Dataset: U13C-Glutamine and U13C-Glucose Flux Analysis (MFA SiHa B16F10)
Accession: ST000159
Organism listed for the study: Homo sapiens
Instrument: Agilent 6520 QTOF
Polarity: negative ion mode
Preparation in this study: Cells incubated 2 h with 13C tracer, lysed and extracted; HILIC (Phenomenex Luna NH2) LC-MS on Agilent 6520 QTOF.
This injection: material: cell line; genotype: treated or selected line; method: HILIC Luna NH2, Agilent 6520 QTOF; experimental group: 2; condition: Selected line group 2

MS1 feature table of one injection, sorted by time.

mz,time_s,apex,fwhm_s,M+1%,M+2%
603.068,1667,1.4e3,35,-,-
546.118,1667,1.2e3,26,46,-
468.158,1668,3.0e3,23,-,-
293.175,1668,1.3e3,49,-,-
427.138,1670,3.9e3,23,38,14
311.113,1670,1.8e3,22,-,-
539.143,1671,1.4e3,39,-,-
390.252,1671,1.2e3,23,-,-
171.138,1673,1.2e3,51,-,-
176.929,1674,1.4e3,7,-,-
289.061,1676,1.9e3,15,-,-
416.267,1676,1.8e3,67,-,-
459.304,1676,1.3e3,7,-,-
196.905,1677,1.8e3,52,-,-
291.100,1680,1.4e3,30,-,-
361.189,1680,1.3e3,26,-,-
176.923,1681,1.3e3,7,-,-
601.237,1682,1.6e3,12,-,-
366.886,1682,1.2e3,69,-,-
430.834,1682,1.2e3,51,-,-
354.857,1682,1.1e3,50,-,-
268.152,1684,1.2e3,34,-,-
465.286,1684,1.1e3,13,-,-
330.992,1685,1.4e3,14,-,-
264.007,1685,1.3e3,54,-,-
433.139,1686,1.3e3,26,-,-
788.544,1688,1.7e3,107,-,-
311.902,1688,1.7e3,50,-,-
205.160,1688,1.2e3,20,-,-
199.170,1688,1.2e3,116,-,-
515.151,1689,3.2e3,26,-,-
195.035,1689,1.4e3,20,-,-
713.187,1689,1.3e3,32,54,-
304.168,1689,1.2e3,19,-,-
818.580,1689,1.1e3,17,-,-
211.078,1690,2.4e3,333,-,-
330.984,1690,1.3e3,11,-,-
475.299,1690,1.2e3,41,-,-
816.575,1692,3.9e3,47,-,-
516.155,1692,1.4e3,27,-,-
